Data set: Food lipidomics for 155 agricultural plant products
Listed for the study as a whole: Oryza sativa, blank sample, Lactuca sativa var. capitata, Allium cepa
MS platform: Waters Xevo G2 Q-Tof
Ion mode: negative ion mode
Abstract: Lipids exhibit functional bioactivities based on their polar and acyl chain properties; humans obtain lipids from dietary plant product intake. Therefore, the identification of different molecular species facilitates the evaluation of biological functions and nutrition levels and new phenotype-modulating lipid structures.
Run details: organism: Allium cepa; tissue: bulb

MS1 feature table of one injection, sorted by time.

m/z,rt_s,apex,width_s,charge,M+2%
158.976,507,1.1e3,7,-,-
176.844,507,1.8e3,69,-,-
669.450,508,1.4e3,31,-,-
671.469,510,9.0e2,6,-,-
671.461,511,7.1e2,2,-,-
670.459,514,7.4e2,2,-,-
180.842,514,8.2e2,4,-,-
691.436,515,7.3e2,2,-,-
100.933,516,1.5e3,4,-,-
324.707,518,7.3e2,2,-,-
671.460,519,7.6e2,8,-,-
158.976,521,1.2e3,5,-,-
197.806,523,9.1e2,1,-,-
671.466,524,9.0e2,3,-,-
109.041,526,1.4e3,4,-,-
180.841,527,1.1e3,13,-,-
691.432,527,9.8e2,1,-,-
221.846,529,8.6e2,2,-,-
691.422,531,1.2e3,3,-,-
693.445,532,7.7e2,2,-,-
669.453,533,1.4e3,3,-,-
671.462,539,1.0e3,3,-,-
669.447,541,1.4e3,11,-,-
669.456,543,9.1e2,2,1,-
669.447,543,1.3e3,4,-,-
692.428,547,7.2e2,2,-,-
671.465,550,7.7e2,11,-,-
669.451,552,1.5e3,22,-,-
671.462,554,1.0e3,7,-,-
158.976,555,9.8e2,13,-,-
178.843,556,3.1e3,45,-,-
697.488,560,7.1e2,4,-,-
180.841,562,1.4e3,8,-,-
176.842,563,2.0e3,2,-,-
109.041,565,1.7e3,3,-,-
671.469,565,8.9e2,6,-,-
693.456,566,7.6e2,3,-,-
671.454,566,6.9e2,2,-,-
669.446,569,1.1e3,4,-,-
100.933,570,1.4e3,15,-,-
109.039,571,7.0e2,2,-,-
109.041,573,9.8e2,2,-,-
123.054,575,7.3e2,2,-,-
671.462,575,7.0e2,6,-,-
671.472,575,6.8e2,2,-,-
669.457,576,1.4e3,7,-,-
197.810,577,6.9e2,4,-,-
322.717,578,7.0e2,1,-,-
178.841,580,2.4e3,5,-,-
671.468,582,7.3e2,2,-,-
176.844,584,1.7e3,68,-,-
158.975,586,8.1e2,2,-,-
669.452,587,1.4e3,10,-,-
180.840,590,1.4e3,14,-,-
671.458,590,7.4e2,4,-,-
180.840,595,1.0e3,15,-,-
144.879,597,7.1e2,1,-,-
109.041,599,1.2e3,3,-,-
671.465,600,1.2e3,2,-,-
178.842,601,2.5e3,42,-,-
671.458,604,8.2e2,1,-,-
109.038,607,1.2e3,2,-,-
669.451,610,1.4e3,16,-,-
144.880,610,7.8e2,2,-,-
693.455,611,6.8e2,2,-,-
158.976,611,1.2e3,15,-,-
670.458,612,8.0e2,3,-,-
320.717,618,7.1e2,2,-,-
158.976,621,1.0e3,6,-,-
671.461,627,7.0e2,3,-,-
180.840,628,1.6e3,22,-,-
669.453,630,1.1e3,4,1,-
158.975,632,1.1e3,3,-,-
180.839,635,1.2e3,3,-,-
176.853,639,8.2e2,2,-,-
320.715,639,7.8e2,2,-,-
669.453,641,1.2e3,9,-,-
671.464,642,7.9e2,11,-,-
178.842,642,2.4e3,27,-,-
176.843,643,2.1e3,9,-,-
142.881,644,7.1e2,2,-,-
669.461,647,9.3e2,3,-,-
178.843,653,1.9e3,1,-,-
669.456,653,8.6e2,4,-,-
670.459,654,8.7e2,1,-,-
180.840,654,1.3e3,21,-,-
669.447,658,1.1e3,5,-,-
176.843,658,1.5e3,14,-,-
671.464,662,9.8e2,4,-,-
180.838,664,8.1e2,2,-,-
109.040,665,1.2e3,12,-,-
669.452,665,1.3e3,12,-,-
158.974,669,7.6e2,5,-,-
671.468,671,8.7e2,6,-,-
669.457,674,8.9e2,1,-,-
671.473,677,8.3e2,2,-,-
671.472,679,7.2e2,2,-,-
109.041,679,1.2e3,1,-,-
669.452,681,1.3e3,9,-,-
158.976,681,9.1e2,11,-,-
670.453,682,6.9e2,6,-,-
671.461,683,7.2e2,3,1,-
158.973,685,7.6e2,5,-,-
691.436,690,7.4e2,2,-,-
180.840,691,1.3e3,27,-,-
176.844,692,1.8e3,45,-,-
144.879,693,1.0e3,1,-,-
671.465,694,1.0e3,4,-,-
109.040,701,1.2e3,12,-,-
100.934,702,1.4e3,7,-,-
322.711,702,7.4e2,3,-,-
178.842,703,2.5e3,64,-,-
158.975,703,8.6e2,4,-,-
671.474,703,7.8e2,4,-,-
669.452,705,1.1e3,21,1,-
691.439,707,8.0e2,3,-,-
109.040,711,1.1e3,3,-,-
322.716,713,7.1e2,2,-,-
671.468,714,9.3e2,2,-,-
158.973,723,1.1e3,2,-,-
695.472,723,7.3e2,2,-,-
669.452,725,1.2e3,14,-,-
180.840,727,1.4e3,12,-,-
144.882,727,8.4e2,1,-,-
109.040,731,1.5e3,5,-,-
158.975,733,1.4e3,3,-,-
671.468,733,6.9e2,5,-,-
195.817,737,8.4e2,2,-,-
671.470,737,9.8e2,10,-,-
158.978,737,7.2e2,4,-,-
669.453,739,1.2e3,16,-,-
144.881,740,7.0e2,2,-,-
695.471,747,6.8e2,2,-,-
158.977,747,9.3e2,3,-,-
671.464,748,7.0e2,3,-,-
180.840,749,1.5e3,12,-,-
158.976,750,9.0e2,7,-,-
109.040,755,1.3e3,3,-,-
693.453,756,9.2e2,2,-,-
158.974,759,8.7e2,5,-,-
671.464,762,1.2e3,3,-,-
109.040,762,9.5e2,14,-,-
691.434,763,8.7e2,2,-,-
100.932,763,7.0e2,2,-,-
670.450,764,7.1e2,4,-,-
670.459,764,8.6e2,5,-,-
693.451,765,9.2e2,3,-,-
671.468,766,8.5e2,6,-,-
180.840,768,1.3e3,16,-,-
670.470,769,7.7e2,3,-,-
178.843,770,2.9e3,56,-,-
669.455,770,1.7e3,10,-,-
670.454,771,6.9e2,3,-,-
693.450,772,7.1e2,4,-,-
671.474,772,7.9e2,3,-,-
671.467,773,7.1e2,3,-,-
109.038,775,9.1e2,6,-,-
178.841,775,3.0e3,15,-,-
670.455,778,7.7e2,1,-,-
180.839,778,1.4e3,18,-,-
174.956,779,1.1e3,7,-,-
176.843,780,1.9e3,31,-,-
669.451,781,1.0e3,2,-,-
130.966,783,7.2e2,1,-,-
322.712,783,7.6e2,2,-,-
109.039,793,1.2e3,2,-,-
210.948,794,7.2e2,2,-,-
134.862,794,7.4e2,1,-,-
182.921,799,1.3e3,6,-,-
134.866,801,1.2e3,13,-,-
176.844,801,1.2e3,9,-,-
180.923,802,1.3e3,12,-,-
232.766,802,7.1e2,4,-,-
109.039,803,7.3e2,2,-,-
180.840,806,6.8e2,3,-,-
182.921,807,1.2e3,9,-,-
176.844,809,1.2e3,2,-,-
109.039,810,8.6e2,3,-,-
106.040,810,8.2e2,1,-,-
210.949,812,7.7e2,3,-,-
180.840,815,7.4e2,2,-,-
180.923,816,1.7e3,7,-,-
132.868,816,1.5e3,5,-,-
182.924,820,1.2e3,1,-,-
182.921,826,1.1e3,3,-,-
182.924,829,8.4e2,2,-,-
180.839,829,1.1e3,4,-,-
109.040,832,7.9e2,11,-,-
176.844,834,1.2e3,11,-,-
180.923,837,9.3e2,3,-,-
132.868,839,9.6e2,3,-,-
109.042,841,6.9e2,3,-,-
219.845,844,7.0e2,3,-,-
180.923,844,1.0e3,5,-,-
180.926,849,6.8e2,4,-,-
176.845,850,1.1e3,12,-,-
180.922,850,7.6e2,4,-,-
182.923,858,8.9e2,5,-,-
210.947,859,9.0e2,5,-,-
180.840,866,1.1e3,5,-,-
